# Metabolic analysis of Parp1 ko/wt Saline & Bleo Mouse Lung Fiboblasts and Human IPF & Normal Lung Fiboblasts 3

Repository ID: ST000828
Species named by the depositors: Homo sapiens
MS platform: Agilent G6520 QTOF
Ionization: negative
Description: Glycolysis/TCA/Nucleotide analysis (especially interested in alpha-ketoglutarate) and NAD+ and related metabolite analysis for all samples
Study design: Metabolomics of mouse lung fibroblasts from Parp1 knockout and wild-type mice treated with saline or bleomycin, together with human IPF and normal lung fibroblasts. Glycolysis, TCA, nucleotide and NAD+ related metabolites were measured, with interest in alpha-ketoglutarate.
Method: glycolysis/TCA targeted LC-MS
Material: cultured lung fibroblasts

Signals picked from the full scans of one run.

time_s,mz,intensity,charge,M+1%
72,941.010,8.9e2,-,-
72,715.974,8.8e2,-,-
72,345.013,8.6e2,-,-
72,1043.036,7.0e2,-,-
72,709.939,7.0e2,-,-
72,303.231,6.5e2,-,-
72,1010.020,5.9e2,-,-
72,142.020,5.9e2,-,-
72,314.908,5.1e2,-,-
72,150.932,4.9e2,-,-
73,365.026,7.6e2,-,-
73,352.854,4.9e2,-,-
74,365.030,7.4e2,-,-
74,177.036,7.1e2,-,-
75,235.180,1.2e3,-,-
76,248.043,1.3e3,-,-
76,253.221,8.0e2,-,-
76,259.921,7.5e2,-,-
77,332.914,9.3e2,-,-
77,232.923,4.9e2,-,-
78,208.070,1.0e3,-,-
78,92.927,5.4e2,-,-
79,257.924,9.0e2,-,-
79,210.928,6.1e2,-,-
79,999.021,5.4e2,-,-
79,197.806,5.4e2,-,-
79,1080.010,4.9e2,-,-
80,345.084,6.2e2,-,-
81,253.217,9.2e2,-,-
81,239.056,5.1e2,-,-
82,194.907,9.0e2,-,-
82,299.000,8.6e2,-,-
82,312.907,8.4e2,-,-
82,259.917,5.8e2,-,-
83,250.039,6.1e2,-,-
83,115.039,5.2e2,-,-
84,174.988,5.7e2,-,-
84,347.007,5.6e2,-,-
84,388.815,5.0e2,-,-
86,332.918,8.0e2,-,-
86,116.969,8.0e2,-,-
86,198.955,4.9e2,-,-
86,225.080,4.8e2,-,-
88,152.033,6.0e2,-,-
90,263.051,1.2e3,-,-
90,286.102,5.0e2,-,-
91,262.060,7.7e2,-,-
91,271.154,6.4e2,-,-
91,259.921,4.7e2,-,-
92,305.022,7.7e2,-,-
92,941.002,5.5e2,-,-
93,171.101,9.6e2,-,-
94,276.930,5.7e2,-,-
94,989.016,4.7e2,-,-
95,129.090,9.9e2,-,-
95,194.903,6.0e2,-,-
96,313.074,9.7e2,-,-
96,417.071,6.8e2,-,-
96,365.025,5.9e2,-,-
97,417.077,5.8e2,-,-
97,1080.015,5.1e2,-,-
98,185.152,4.7e2,-,-
99,138.017,1.1e3,-,-
99,165.040,1.1e3,-,-
99,151.038,5.3e2,-,-
99,354.855,5.2e2,-,-
100,116.973,1.1e3,-,-
100,305.021,7.7e2,-,-
100,571.498,5.6e2,-,-
101,121.032,1.2e3,-,-
101,427.358,5.4e2,-,-
101,621.315,5.0e2,-,-
102,461.345,7.2e2,-,-
103,728.990,9.4e2,-,-
103,174.991,6.9e2,-,-
104,299.003,7.8e2,-,-
104,177.039,6.6e2,-,-
105,176.988,7.7e2,-,-
105,431.171,4.9e2,-,-
105,211.065,4.7e2,-,-
105,372.132,4.7e2,-,-
106,345.090,1.1e3,-,-
106,316.061,6.0e2,-,-
107,388.130,8.6e2,-,-
107,472.246,5.0e2,-,-
108,197.804,1.2e3,-,-
108,199.167,8.6e2,-,-
108,208.071,7.9e2,-,-
108,347.083,7.0e2,-,-
108,153.866,5.9e2,-,-
108,232.924,5.9e2,-,-
108,515.286,5.4e2,-,-
108,390.131,5.1e2,-,-
108,161.839,4.8e2,-,-
109,135.894,1.1e3,-,-
109,470.254,7.8e2,-,-
109,276.048,6.6e2,-,-
109,162.837,6.2e2,-,-
109,176.980,6.1e2,-,-
109,529.285,5.8e2,-,-
109,882.027,4.9e2,-,-
109,329.091,4.8e2,-,-
109,339.035,4.7e2,-,-
110,199.803,8.3e2,-,-
110,192.956,6.2e2,-,-
111,210.931,1.2e3,-,-
111,325.020,9.3e2,-,-
111,262.057,5.9e2,-,-
111,269.247,5.8e2,-,-
111,130.888,5.3e2,-,-
112,174.955,8.2e2,-,-
112,159.845,7.3e2,-,-
112,132.897,5.9e2,-,-
113,201.026,9.5e2,-,-
113,195.810,9.1e2,-,-
113,128.892,5.6e2,-,-
113,573.495,5.4e2,-,-
113,155.863,5.1e2,-,-
113,445.209,4.7e2,-,-
114,194.905,9.7e2,-,-
114,438.309,6.6e2,-,-
114,116.970,6.6e2,-,-
114,423.144,5.7e2,-,-
115,154.946,1.2e3,-,-
115,197.807,1.1e3,-,-
115,661.370,6.2e2,-,-
115,160.839,6.0e2,-,-
115,487.291,5.1e2,-,-
116,258.921,1.1e3,-,-
116,271.087,8.1e2,-,-
116,250.041,6.7e2,-,-
116,241.060,5.1e2,-,-
118,487.282,5.9e2,-,-
119,119.135,9.9e2,-,-
119,601.525,9.1e2,1,49
119,330.920,7.3e2,-,-
119,1080.003,6.3e2,-,-
120,627.557,1.2e3,-,-
120,403.314,1.0e3,-,-
120,130.085,6.1e2,-,-
120,422.159,5.0e2,-,-
121,571.496,1.3e3,1,50
121,423.152,6.0e2,-,-
121,393.092,6.0e2,-,-
121,675.536,5.4e2,-,-
121,470.257,5.0e2,-,-
121,263.056,4.7e2,-,-
123,199.166,6.0e2,-,-
124,395.274,1.1e3,-,-
124,704.568,7.2e2,-,-
124,462.351,5.8e2,-,-
124,470.247,4.8e2,-,-
125,130.088,8.8e2,-,-
125,176.043,7.1e2,-,-
125,176.982,5.6e2,-,-
125,116.974,5.1e2,-,-
125,684.586,4.7e2,-,-
125,305.022,4.7e2,-,-
126,351.229,9.1e2,-,-
126,439.300,8.5e2,-,-
126,705.563,7.4e2,-,-
126,768.534,6.0e2,-,-
126,675.526,5.2e2,-,-
126,396.345,4.9e2,-,-
127,337.327,6.0e2,-,-
127,438.302,5.6e2,-,-
127,661.536,5.2e2,-,-
128,253.219,8.2e2,-,-
128,366.336,7.2e2,-,-
128,393.098,6.0e2,-,-
129,659.537,9.9e2,-,-
129,205.158,9.4e2,-,-
129,683.582,8.9e2,-,-
129,982.314,7.1e2,-,-
129,629.557,5.4e2,-,-
129,386.820,5.1e2,-,-
130,624.573,4.7e2,-,-
131,461.345,1.3e3,-,-
131,445.197,6.4e2,-,-
132,628.561,7.1e2,-,-
132,445.201,6.0e2,-,-
133,389.289,7.1e2,-,-
133,186.972,4.9e2,-,-
134,129.091,1.0e3,-,-
134,1080.003,5.5e2,-,-
134,116.072,5.1e2,-,-
135,249.031,1.3e3,-,-
135,1007.994,5.3e2,-,-
136,258.917,8.4e2,-,-
136,372.302,6.9e2,-,-
136,199.169,6.8e2,-,-
137,623.570,7.0e2,-,-
137,305.016,6.4e2,-,-
138,427.358,1.3e3,-,-
138,253.216,8.1e2,-,-
139,227.202,8.7e2,-,-
139,982.291,7.8e2,-,-
139,728.610,5.3e2,-,-
140,281.251,1.2e3,-,-
140,316.074,9.2e2,-,-
140,142.020,5.5e2,-,-
140,158.125,4.9e2,-,-
141,92.023,6.6e2,-,-
141,394.276,5.3e2,-,-
142,727.605,1.0e3,-,-
142,351.231,1.0e3,-,-
143,171.101,1.1e3,-,-
143,386.818,7.7e2,-,-
143,242.057,5.8e2,-,-
144,305.016,7.8e2,-,-
145,352.856,6.3e2,-,-
145,118.970,5.4e2,-,-
145,1005.015,5.0e2,-,-
146,193.050,5.1e2,-,-
146,340.988,5.1e2,-,-
147,92.928,8.6e2,-,-
147,347.006,7.7e2,-,-
147,796.024,6.6e2,-,-
147,380.989,4.7e2,-,-
148,709.947,5.3e2,-,-
148,387.013,5.1e2,-,-
149,721.144,6.1e2,-,-
149,151.042,5.0e2,-,-
150,426.785,1.0e3,-,-
150,647.125,4.8e2,-,-
151,183.003,1.2e3,-,-
151,796.021,1.0e3,-,-
151,1046.005,1.0e3,-,-
151,603.956,8.3e2,-,-
151,994.027,6.6e2,-,-
151,428.787,5.6e2,-,-
151,645.123,5.4e2,-,-
152,719.146,6.9e2,-,-
152,795.165,4.7e2,-,-
153,176.987,1.2e3,-,-
153,174.991,7.9e2,-,-
153,197.061,6.8e2,-,-
153,469.945,6.3e2,-,-
153,259.126,5.8e2,-,-
154,357.930,1.3e3,-,-
154,1008.003,1.3e3,1,28
154,116.971,1.2e3,-,-
154,426.791,8.9e2,-,-
154,968.998,8.4e2,-,-
154,884.005,8.2e2,-,-
154,421.148,7.4e2,-,-
154,481.967,7.1e2,-,-
154,984.987,6.6e2,-,-
154,394.278,5.5e2,-,-
154,201.036,5.0e2,-,-
155,422.793,1.2e3,-,-
155,593.975,1.0e3,-,-
155,999.016,9.7e2,-,-
155,757.977,8.4e2,-,-
155,152.931,8.4e2,-,-
155,394.824,6.7e2,-,-
155,253.214,6.7e2,-,-
155,794.168,5.3e2,-,-
155,793.161,5.2e2,-,-
155,94.923,5.2e2,-,-
155,503.964,4.7e2,-,-
156,338.243,8.0e2,-,-
156,132.921,5.3e2,-,-
156,438.305,4.8e2,-,-
157,271.156,1.3e3,-,-
157,897.025,8.0e2,-,-
157,305.247,7.6e2,-,-
157,449.094,7.1e2,-,-
157,187.096,5.4e2,-,-
157,582.962,5.1e2,-,-
157,1010.024,5.0e2,-,-
157,1006.989,5.0e2,-,-
158,357.120,1.2e3,1,28
158,227.103,7.3e2,-,-
158,273.154,4.8e2,-,-
159,367.226,9.3e2,-,-
159,224.026,8.8e2,-,-
159,91.022,5.8e2,-,-
160,176.990,9.0e2,-,-
160,417.324,7.7e2,-,-
161,241.064,5.0e2,-,-
162,305.015,7.4e2,-,-
162,299.005,7.1e2,-,-
162,154.947,6.5e2,-,-
163,347.009,5.3e2,-,-
163,426.357,4.8e2,-,-
164,469.950,4.8e2,-,-
166,172.957,1.2e3,-,-
166,194.905,8.2e2,-,-
166,259.919,6.3e2,-,-
166,113.021,6.2e2,-,-
166,375.125,5.8e2,-,-
166,276.932,5.4e2,-,-
167,287.052,1.0e3,-,-
168,332.910,1.0e3,-,-
168,193.050,6.9e2,-,-
168,312.906,5.9e2,-,-
168,279.230,5.5e2,-,-
169,242.176,5.1e2,-,-
169,197.807,5.1e2,-,-
169,197.061,5.0e2,-,-
170,332.920,5.6e2,-,-
171,257.924,7.0e2,-,-
172,263.056,9.6e2,-,-
172,142.021,5.5e2,-,-
173,354.851,5.4e2,-,-
173,481.962,5.2e2,-,-
174,305.080,7.1e2,-,-
174,417.318,5.4e2,-,-
175,958.237,9.5e2,-,-
175,289.050,6.5e2,-,-
175,154.944,5.4e2,-,-
176,417.074,7.9e2,-,-
176,305.020,7.5e2,-,-
176,380.998,5.7e2,-,-
177,241.218,1.1e3,-,-
177,312.906,7.4e2,-,-
177,152.035,5.2e2,-,-
178,193.055,8.6e2,-,-
178,305.074,7.9e2,-,-
178,269.246,7.0e2,-,-
178,130.993,5.9e2,-,-
179,332.915,9.8e2,-,-
179,347.012,4.9e2,-,-
180,248.041,1.0e3,-,-
180,171.103,8.4e2,-,-
180,897.021,5.8e2,-,-
180,982.301,5.5e2,-,-
181,172.957,1.2e3,-,-
181,129.091,8.2e2,-,-
181,305.016,8.1e2,-,-
181,130.087,6.6e2,-,-
183,253.217,8.8e2,-,-
183,255.090,7.5e2,-,-
183,312.905,6.2e2,-,-
183,757.977,5.0e2,-,-
183,158.082,4.8e2,-,-
185,208.071,9.3e2,-,-
185,262.062,6.0e2,-,-
187,388.822,5.3e2,-,-
188,409.304,6.5e2,-,-
189,208.935,8.5e2,-,-
189,223.022,8.0e2,-,-
189,257.924,6.9e2,-,-
189,271.158,6.6e2,-,-
189,154.947,6.0e2,-,-
189,347.007,5.5e2,-,-
189,709.937,5.4e2,-,-
189,345.084,4.7e2,-,-
190,365.029,7.4e2,-,-
190,246.048,5.8e2,-,-
190,259.919,5.7e2,-,-
192,449.099,6.0e2,-,-
193,386.819,5.2e2,-,-
194,241.220,1.1e3,-,-
194,176.989,7.2e2,-,-
194,357.929,5.6e2,-,-
194,249.975,5.4e2,-,-
194,183.007,4.7e2,-,-
196,331.918,6.0e2,-,-
197,197.807,5.9e2,-,-
197,316.061,4.8e2,-,-
198,242.174,7.5e2,-,-
198,239.060,6.1e2,-,-
200,210.929,5.6e2,-,-
200,135.893,5.3e2,-,-
201,299.002,7.9e2,-,-
201,897.011,4.8e2,-,-
202,174.991,6.2e2,-,-
202,352.855,5.7e2,-,-
202,429.117,5.5e2,-,-
204,263.053,1.1e3,-,-
204,241.215,1.1e3,-,-
204,449.096,7.6e2,-,-
204,192.955,5.3e2,-,-
205,312.909,7.2e2,-,-
205,796.020,5.8e2,-,-
205,287.054,5.5e2,-,-
205,250.043,5.3e2,-,-
206,269.245,6.8e2,-,-
206,176.987,6.1e2,-,-
207,208.932,7.5e2,-,-
207,299.006,6.7e2,-,-
208,176.044,1.2e3,-,-
208,274.052,7.2e2,-,-
209,276.930,7.0e2,-,-
209,152.034,6.5e2,-,-
209,174.993,4.9e2,-,-
210,211.065,5.5e2,-,-
210,709.940,5.1e2,-,-
210,593.981,5.1e2,-,-
212,208.934,6.3e2,-,-
213,194.906,6.6e2,-,-
213,174.991,5.5e2,-,-
213,968.988,4.7e2,-,-
214,603.962,6.3e2,-,-
216,171.102,9.2e2,-,-
216,101.025,8.6e2,-,-
216,89.026,6.9e2,-,-
216,940.996,5.0e2,-,-
